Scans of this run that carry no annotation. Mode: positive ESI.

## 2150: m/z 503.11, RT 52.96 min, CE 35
-----
221.09:76
265.24:55
281.11:999
298.39:71
341.15:131
389.09:47
415.03:278
443.68:52
458.10:41
459.18:51
466.20:57
467.03:42
484.29:112
485.16:310
502.84:54
-----

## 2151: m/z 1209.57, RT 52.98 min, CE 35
-----
937.91:266
1095.63:295
1104.81:582
1125.67:336
1127.01:261
1137.25:306
1147.22:286
1150.18:269
1152.95:236
1168.20:284
1171.30:639
1174.77:284
1177.64:292
1181.54:507
1182.31:634
1186.06:275
1187.71:427
1189.90:331
1190.75:709
1192.60:250
1194.38:999
1195.28:363
-----

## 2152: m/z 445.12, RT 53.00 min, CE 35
-----
331.13:43
341.14:114
386.06:50
399.03:48
403.87:63
409.16:56
424.85:48
426.47:191
427.09:241
428.98:999
-----

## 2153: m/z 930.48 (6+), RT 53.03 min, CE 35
-----
758.50:758
858.31:479
899.83:495
903.31:622
906.94:332
910.78:283
911.83:418
912.57:457
915.22:284
957.45:333
960.91:845
974.56:284
999.17:302
1075.38:301
1133.57:565
1138.33:389
1138.95:356
1144.40:285
1161.80:374
1183.63:340
1200.94:623
1205.49:999
-----

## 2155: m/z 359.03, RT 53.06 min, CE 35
-----
245.09:47
265.02:45
268.04:70
268.99:203
270.05:306
271.06:121
288.01:67
299.15:70
313.29:51
314.94:73
317.61:58
327.04:113
331.12:40
340.35:264
341.01:999
342.13:69
358.79:87
-----

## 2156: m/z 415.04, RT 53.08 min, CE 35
-----
321.06:47
326.96:999
344.64:131
396.35:127
397.18:168
-----

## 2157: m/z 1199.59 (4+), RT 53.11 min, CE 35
-----
1096.13:507
1104.27:491
1133.18:514
1160.71:581
1165.02:628
1170.51:788
1171.80:991
1173.25:633
1176.86:676
1180.71:495
1281.83:825
1294.14:999
1296.41:514
1311.16:774
1349.95:720
1356.65:715
1402.31:490
1423.92:926
1483.23:906
1488.26:487
1504.62:736
1509.51:516
-----

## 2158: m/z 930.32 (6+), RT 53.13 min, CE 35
-----
758.64:422
829.32:235
845.63:304
879.69:240
895.20:278
903.60:999
907.17:648
911.54:548
912.74:313
917.18:339
960.84:316
987.45:262
998.67:260
1008.94:273
1037.96:265
1059.78:264
1110.63:260
1133.49:567
1139.28:380
1179.08:229
1182.38:347
1200.90:837
-----

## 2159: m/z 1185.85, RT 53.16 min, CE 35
-----
641.42:311
683.29:249
824.64:222
907.10:257
975.36:293
1028.72:280
1052.79:288
1085.72:260
1092.15:238
1102.87:332
1119.42:360
1121.81:575
1132.61:334
1144.59:240
1150.52:326
1156.14:730
1161.74:297
1163.05:713
1164.57:372
1165.86:999
1167.62:878
1168.77:261
-----

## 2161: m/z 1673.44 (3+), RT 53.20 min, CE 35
-----
895.50:353
1345.21:463
1421.73:225
1428.93:580
1437.70:182
1468.52:331
1527.59:524
1550.72:295
1562.17:508
1590.40:383
1633.82:355
1634.71:380
1761.83:283
1798.47:868
1839.34:459
1842.64:225
1866.95:315
1871.88:753
1875.42:367
1909.78:175
1914.63:399
1978.27:999
-----

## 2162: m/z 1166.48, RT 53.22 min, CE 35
-----
975.71:226
1037.16:262
1050.40:201
1060.26:308
1087.73:283
1095.56:276
1119.66:193
1128.99:357
1130.22:624
1132.30:596
1138.01:323
1139.12:811
1141.73:794
1144.81:443
1145.56:264
1147.58:215
1148.47:999
1150.95:417
1151.88:810
1152.84:226
-----

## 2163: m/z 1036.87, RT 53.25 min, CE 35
-----
923.56:151
999.23:95
1001.12:133
1004.65:311
1007.53:180
1012.63:999
1014.05:538
1014.84:239
1018.61:315
1019.92:95
1020.90:137
1022.00:108
1023.33:727
1024.86:206
-----

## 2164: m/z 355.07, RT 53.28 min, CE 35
-----
266.94:999
284.90:142
337.05:51
339.04:43
-----

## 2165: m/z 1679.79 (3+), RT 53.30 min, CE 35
-----
750.02:177
765.68:133
1331.99:630
1336.70:162
1396.08:228
1402.58:155
1434.07:224
1465.46:468
1533.21:382
1549.42:423
1550.64:299
1599.12:239
1605.21:259
1635.48:820
1636.49:279
1646.40:298
1647.87:341
1723.99:223
1904.59:999
1980.68:706
1983.65:537
1986.42:190
-----

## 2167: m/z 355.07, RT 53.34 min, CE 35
-----
266.98:999
284.94:152
337.07:47
-----

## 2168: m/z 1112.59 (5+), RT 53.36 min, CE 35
-----
836.72:322
932.55:220
951.39:185
959.36:435
1045.71:244
1053.08:573
1093.81:191
1171.46:684
1172.51:201
1196.80:227
1201.11:347
1221.11:251
1224.89:999
1225.69:188
1249.05:195
1251.14:236
1253.57:213
1258.91:313
1281.92:563
1343.38:321
1437.26:272
1438.20:244
-----

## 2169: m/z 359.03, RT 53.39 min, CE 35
-----
269.19:168
270.09:219
271.08:65
287.17:54
314.16:58
315.15:50
317.80:52
327.15:76
339.06:46
340.28:157
341.03:999
342.05:77
343.05:47
358.88:63
-----

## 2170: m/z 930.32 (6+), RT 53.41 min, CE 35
-----
758.47:999
845.50:397
854.60:505
858.14:387
900.38:328
903.55:390
911.09:433
914.25:407
915.29:401
960.46:629
964.38:428
972.56:426
998.93:358
1064.73:414
1102.73:451
1110.71:661
1133.80:570
1162.34:406
1179.64:548
1183.64:376
1200.76:554
1205.57:625
-----

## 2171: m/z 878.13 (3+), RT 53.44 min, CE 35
-----
416.32:417
692.31:433
739.00:462
764.13:754
765.50:703
837.52:555
841.74:655
850.65:999
856.52:412
859.40:725
860.23:908
865.82:451
932.94:589
943.89:567
972.45:609
1055.53:615
1071.10:438
1073.72:442
1109.28:402
1150.26:463
1179.79:548
1193.28:393
-----

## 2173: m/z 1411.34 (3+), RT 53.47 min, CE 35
-----
832.48:384
1064.78:401
1092.23:429
1121.62:781
1123.60:404
1220.77:444
1250.62:466
1268.83:714
1363.80:409
1383.59:553
1393.40:459
1482.72:539
1483.41:634
1496.79:388
1513.21:843
1556.52:999
1588.84:439
1656.50:396
1691.82:636
1757.30:773
1762.22:906
1986.68:733
-----

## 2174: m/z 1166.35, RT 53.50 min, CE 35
-----
527.50:50
1130.58:76
1132.82:144
1134.04:93
1136.37:112
1137.39:80
1138.96:999
1141.03:175
1146.04:66
1147.15:288
1148.18:123
1149.03:122
1150.64:64
1151.26:181
1152.65:127
1153.28:86
-----

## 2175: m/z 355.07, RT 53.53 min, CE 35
-----
267.03:999
285.05:114
337.15:45
339.19:45
-----

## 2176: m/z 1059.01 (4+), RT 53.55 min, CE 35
-----
789.39:471
968.07:344
981.56:356
1023.57:690
1034.15:999
1035.78:604
1038.56:440
1048.11:382
1105.50:473
1144.52:326
1156.43:380
1161.00:355
1163.24:501
1164.93:609
1176.29:371
1181.47:427
1235.62:399
1238.82:928
1246.11:422
1272.28:425
1429.10:396
1452.14:422
-----

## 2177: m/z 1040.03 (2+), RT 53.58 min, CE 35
-----
456.45:859
695.50:291
865.64:999
969.62:289
978.61:330
1011.62:332
1015.22:512
1017.09:617
1019.97:288
1021.73:346
1027.80:364
1100.92:339
1123.49:278
1142.28:597
1144.34:611
1214.65:324
1215.78:303
1294.98:270
1343.66:356
1508.66:340
1509.68:257
1624.67:277
-----

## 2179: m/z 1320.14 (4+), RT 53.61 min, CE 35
-----
1215.03:340
1279.06:337
1289.79:781
1291.80:380
1295.63:999
1300.18:437
1301.76:790
1391.80:376
1396.43:307
1404.80:438
1412.55:602
1420.85:300
1448.26:311
1470.92:294
1484.29:424
1487.87:370
1490.93:503
1503.67:703
1560.11:573
1565.01:316
1584.99:293
1666.30:424
-----

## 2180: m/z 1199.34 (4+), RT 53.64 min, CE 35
-----
1023.01:160
1023.73:280
1086.92:171
1096.60:176
1144.97:159
1162.59:537
1172.89:265
1181.16:496
1266.57:207
1267.44:213
1297.82:173
1304.23:197
1315.23:161
1341.39:187
1357.90:159
1375.96:243
1383.62:427
1412.81:198
1477.61:165
1478.88:178
1483.61:999
1517.26:158
-----

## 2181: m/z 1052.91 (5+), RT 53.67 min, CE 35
-----
527.86:260
986.41:432
996.43:342
1004.23:448
1021.64:273
1029.70:517
1032.33:543
1033.69:260
1034.58:396
1035.69:999
1036.84:333
1037.72:517
1109.67:455
1116.69:379
1156.74:604
1162.83:477
1189.57:293
1202.74:370
1211.56:629
1231.34:325
1245.53:499
1339.08:313
-----

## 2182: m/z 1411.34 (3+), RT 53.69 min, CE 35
-----
832.70:481
1204.74:502
1378.01:917
1386.94:460
1394.28:707
1395.40:569
1471.83:599
1473.74:602
1482.99:735
1483.65:486
1495.91:454
1501.05:775
1503.67:526
1505.04:607
1513.11:984
1519.98:570
1521.72:999
1527.50:669
1528.18:599
1529.94:722
1847.45:449
1986.57:532
-----

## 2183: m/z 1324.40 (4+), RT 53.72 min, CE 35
-----
1216.33:999
1261.36:80
1299.47:109
1300.60:174
1307.23:126
1310.24:116
1359.02:135
1385.80:111
1391.80:73
1392.79:121
1395.63:91
1430.36:104
1447.86:109
1478.82:73
1494.17:97
1494.91:125
1525.49:70
1623.64:93
1652.92:137
1654.00:74
1823.79:314
1824.61:81
-----

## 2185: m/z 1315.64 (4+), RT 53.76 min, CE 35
-----
941.26:402
1077.58:357
1139.34:467
1141.13:532
1285.93:376
1294.15:737
1297.44:999
1298.93:544
1392.86:694
1400.82:456
1402.39:660
1426.09:468
1445.00:392
1463.22:405
1470.35:998
1498.36:819
1519.11:385
1562.44:634
1588.69:621
1619.69:454
1637.98:394
1695.78:404
-----

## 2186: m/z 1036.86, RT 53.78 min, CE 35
-----
900.94:226
925.99:184
955.49:303
959.58:295
978.82:326
980.24:195
1003.93:332
1009.46:441
1011.41:181
1012.56:653
1014.33:653
1015.71:539
1016.33:171
1018.51:215
1019.29:238
1020.45:163
1022.10:372
1023.05:999
1023.76:286
1025.07:277
-----

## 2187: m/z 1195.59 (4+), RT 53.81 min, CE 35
-----
775.66:222
991.67:164
1015.22:759
1088.56:359
1089.35:315
1115.61:142
1133.39:323
1136.31:190
1153.24:173
1161.97:333
1228.62:130
1254.75:151
1302.37:756
1375.99:999
1426.21:171
1470.76:134
1472.54:171
1478.42:849
1529.36:138
1535.40:169
1650.53:166
1682.67:163
-----

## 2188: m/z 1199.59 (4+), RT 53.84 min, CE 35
-----
1014.97:187
1015.67:212
1042.63:261
1149.80:178
1153.45:218
1166.75:175
1169.17:178
1173.92:259
1181.89:336
1221.47:251
1260.45:201
1294.80:192
1323.66:184
1360.16:189
1375.84:270
1383.61:324
1440.01:199
1440.85:235
1442.40:207
1458.61:213
1477.38:228
1483.19:999
-----

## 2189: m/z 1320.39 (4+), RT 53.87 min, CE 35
-----
1077.39:745
1254.97:399
1271.67:551
1272.62:535
1288.21:536
1295.99:475
1298.10:580
1299.29:472
1301.89:999
1355.55:956
1405.76:539
1417.46:510
1449.82:498
1458.93:681
1464.17:549
1468.23:532
1500.08:821
1503.85:567
1529.46:578
1564.48:813
1583.96:564
1680.12:432
-----

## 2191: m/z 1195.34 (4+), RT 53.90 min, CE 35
-----
1005.93:166
1015.20:999
1088.75:622
1133.58:433
1161.83:402
1169.03:176
1177.61:222
1181.69:267
1228.71:358
1254.77:319
1266.80:186
1278.63:162
1292.83:182
1302.09:492
1304.28:158
1323.83:210
1375.58:744
1376.35:296
1478.26:931
1528.88:174
1674.98:182
1829.52:215
-----

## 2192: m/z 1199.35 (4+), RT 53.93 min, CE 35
-----
904.45:110
991.68:128
1015.37:367
1089.00:227
1162.94:116
1170.02:215
1172.85:242
1178.30:268
1181.80:453
1182.93:151
1186.06:158
1255.58:141
1309.66:175
1310.59:125
1328.74:143
1376.06:117
1383.05:177
1383.76:275
1424.17:118
1483.54:999
1517.05:198
1535.12:122
-----

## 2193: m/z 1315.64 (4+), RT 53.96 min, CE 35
-----
1022.33:417
1138.77:267
1197.32:255
1203.30:412
1240.71:317
1258.44:252
1288.79:994
1297.79:360
1298.64:999
1371.72:433
1402.54:727
1407.70:745
1421.75:557
1433.59:524
1437.94:257
1451.98:576
1456.31:263
1481.36:744
1499.37:339
1558.62:283
1623.61:401
1663.07:304
-----

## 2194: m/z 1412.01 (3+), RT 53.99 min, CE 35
-----
1266.83:268
1364.13:364
1375.37:341
1377.58:295
1386.88:394
1393.23:611
1395.08:256
1502.21:317
1503.83:404
1509.31:368
1512.69:355
1514.54:999
1515.33:371
1520.29:256
1521.31:349
1527.28:764
1569.54:337
1577.12:259
1584.16:326
1607.53:541
1633.66:362
1635.30:379
-----

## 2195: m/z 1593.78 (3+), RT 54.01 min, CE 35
-----
1006.14:242
1015.26:383
1190.97:793
1202.00:236
1226.75:523
1231.16:612
1314.51:392
1365.20:270
1435.75:478
1450.07:270
1476.29:577
1477.60:459
1511.88:321
1569.64:575
1751.58:460
1752.32:483
1754.95:668
1803.93:512
1823.31:660
1828.05:999
1832.22:688
1882.68:467
-----

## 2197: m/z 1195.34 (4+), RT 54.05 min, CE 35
-----
775.43:120
904.46:123
991.71:185
1006.07:118
1015.19:787
1079.69:160
1088.72:840
1133.50:348
1136.40:257
1162.23:339
1172.95:113
1181.83:186
1228.85:348
1254.90:122
1266.61:198
1302.05:378
1302.78:190
1304.22:125
1375.93:712
1478.18:999
1617.73:135
1682.83:213
-----

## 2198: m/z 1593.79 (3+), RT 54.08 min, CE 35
-----
971.71:181
1015.29:999
1088.72:152
1181.45:148
1314.70:202
1383.78:207
1388.66:272
1439.01:216
1440.85:216
1452.73:212
1533.57:274
1569.59:170
1575.49:364
1632.73:471
1642.53:371
1674.93:184
1804.01:561
1814.95:179
1823.64:136
1826.48:400
1907.99:146
1938.41:170
-----

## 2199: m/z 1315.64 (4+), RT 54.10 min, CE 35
-----
1057.56:642
1192.43:367
1225.80:447
1257.45:305
1276.41:311
1280.54:315
1286.39:295
1292.45:610
1293.87:616
1295.17:999
1300.49:895
1302.21:454
1367.03:321
1373.79:346
1397.58:947
1455.30:428
1461.11:632
1480.79:755
1629.71:981
1639.97:385
1650.32:631
1777.52:336
-----

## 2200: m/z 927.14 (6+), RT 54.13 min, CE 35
-----
758.36:334
779.91:557
853.95:228
858.73:319
896.62:238
902.99:367
903.86:469
909.67:394
911.38:334
913.75:240
915.96:222
944.12:240
957.51:247
968.31:430
1033.89:335
1129.70:297
1144.14:292
1157.89:230
1179.33:295
1197.16:273
1201.15:999
1296.57:326
-----

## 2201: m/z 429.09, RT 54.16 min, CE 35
-----
318.94:41
341.10:999
358.76:76
410.36:56
411.21:92
-----

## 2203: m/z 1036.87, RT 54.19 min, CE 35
-----
852.93:80
908.56:83
912.67:88
937.02:151
973.62:117
1011.38:135
1012.56:999
1013.51:94
1014.72:302
1016.28:135
1018.36:85
1019.26:214
1020.36:212
1021.88:105
1023.09:622
1025.30:157
-----

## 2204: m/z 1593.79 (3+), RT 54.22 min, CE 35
-----
535.40:227
1015.21:999
1088.26:272
1162.51:266
1190.62:390
1245.62:290
1302.36:319
1305.39:217
1359.23:418
1375.75:215
1485.40:204
1502.03:464
1523.32:927
1553.14:235
1555.51:207
1574.19:269
1632.00:244
1675.17:299
1798.51:474
1804.60:209
1824.81:358
1835.22:207
-----

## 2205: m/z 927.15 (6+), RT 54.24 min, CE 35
-----
758.54:459
780.13:500
858.50:399
882.12:340
900.34:404
903.92:650
904.97:235
909.24:229
957.72:397
968.46:697
972.83:619
1000.99:352
1008.95:317
1138.35:355
1144.40:403
1157.81:434
1175.07:242
1179.75:427
1182.17:342
1196.83:468
1201.51:999
1296.56:229
-----

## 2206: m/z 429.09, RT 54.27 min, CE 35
-----
318.95:55
340.98:999
358.56:114
410.28:47
411.11:99
-----

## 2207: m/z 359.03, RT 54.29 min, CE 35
-----
268.00:76
269.03:186
269.97:194
271.10:106
313.02:99
314.26:44
315.15:66
317.18:40
318.09:67
321.96:44
323.04:64
326.97:118
330.38:47
338.79:63
340.33:264
341.08:999
342.45:66
358.73:72
-----

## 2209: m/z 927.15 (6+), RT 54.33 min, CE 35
-----
758.54:488
762.21:213
858.55:352
882.39:456
900.36:476
903.78:580
911.29:347
957.68:386
968.63:509
972.84:430
996.97:361
1000.90:511
1003.42:301
1008.86:319
1138.19:211
1144.43:226
1157.65:289
1179.87:241
1181.80:359
1196.61:212
1201.43:999
1297.07:221
-----

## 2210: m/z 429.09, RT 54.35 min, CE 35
-----
318.98:67
341.01:999
358.19:61
358.88:54
410.33:49
411.14:88
-----

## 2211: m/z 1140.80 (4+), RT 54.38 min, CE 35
-----
752.49:791
865.37:581
978.54:674
1099.51:452
1122.51:536
1181.19:443
1202.72:432
1204.45:818
1205.49:999
1218.49:504
1229.53:739
1231.18:449
1271.68:725
1285.51:425
1292.50:416
1302.12:542
1338.65:427
1353.18:511
1423.97:457
1429.71:413
1476.01:532
1521.81:497
-----

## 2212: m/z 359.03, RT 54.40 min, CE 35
-----
268.13:72
269.10:146
270.01:235
271.06:110
286.85:55
288.01:61
313.06:46
317.87:66
322.92:47
327.00:93
338.88:68
340.30:222
341.04:999
342.27:76
358.83:45
-----

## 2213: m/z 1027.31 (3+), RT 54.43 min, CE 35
-----
910.58:380
1004.71:792
1005.52:753
1007.51:819
1008.61:969
1011.48:376
1012.40:936
1066.15:448
1099.59:380
1123.86:412
1126.09:911
1129.96:857
1130.87:923
1152.24:680
1158.10:621
1190.23:361
1204.04:389
1205.66:391
1242.33:370
1247.06:550
1261.60:522
1291.54:999
-----

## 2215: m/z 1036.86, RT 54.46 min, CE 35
-----
702.01:181
752.57:186
801.94:217
889.71:213
896.19:199
967.03:284
989.07:175
997.96:182
1001.44:224
1006.65:361
1010.44:273
1012.52:923
1014.58:547
1016.19:332
1018.75:999
1020.46:598
1021.58:240
1023.04:364
-----

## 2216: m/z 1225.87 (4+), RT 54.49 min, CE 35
-----
1030.60:439
1050.60:421
1066.38:435
1090.09:536
1156.71:500
1158.62:807
1179.66:860
1191.63:445
1203.37:645
1207.57:724
1298.97:432
1324.20:457
1333.76:410
1358.43:813
1415.17:999
1460.08:415
1468.11:413
1505.81:408
1507.94:416
1509.16:478
1582.01:370
1630.85:443
-----

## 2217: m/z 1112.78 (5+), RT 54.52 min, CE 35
-----
932.58:454
951.89:379
959.45:445
1045.66:344
1046.67:354
1053.18:689
1143.48:349
1171.36:585
1196.58:548
1201.47:999
1220.95:545
1225.01:527
1251.40:480
1252.96:782
1253.63:389
1266.18:438
1281.71:566
1282.71:374
1332.09:450
1343.63:343
1344.44:381
1437.78:685
-----

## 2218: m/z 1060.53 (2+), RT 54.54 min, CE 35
-----
442.39:324
946.05:193
978.95:345
989.88:431
1024.62:348
1028.78:177
1037.76:429
1041.91:417
1042.56:323
1047.34:242
1114.92:184
1128.68:208
1206.40:239
1221.98:298
1278.02:305
1325.42:246
1351.41:179
1376.52:535
1391.54:183
1491.72:264
1627.93:185
1677.43:999
-----

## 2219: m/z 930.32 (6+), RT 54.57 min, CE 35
-----
758.46:583
892.90:290
893.94:625
903.55:848
907.05:538
911.78:999
912.47:604
914.11:480
918.75:375
944.14:348
998.94:521
1011.99:451
1037.25:294
1042.36:330
1060.02:367
1066.20:288
1071.88:424
1134.04:280
1179.24:359
1182.54:383
1183.48:382
1200.87:350
-----

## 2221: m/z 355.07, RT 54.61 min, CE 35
-----
266.98:999
284.90:175
336.88:68
-----

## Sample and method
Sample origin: Homo sapiens
MS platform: Thermo LTQ XL
Sample: treatment: exercise on treadmill; method: gel loaded with 2ug_Protein; material: sweat; fraction: gel slice B; chromatography: Reversed phase; Easy-Spray PepMap 50µm x 150µm, 100Å, 2µm
Dataset: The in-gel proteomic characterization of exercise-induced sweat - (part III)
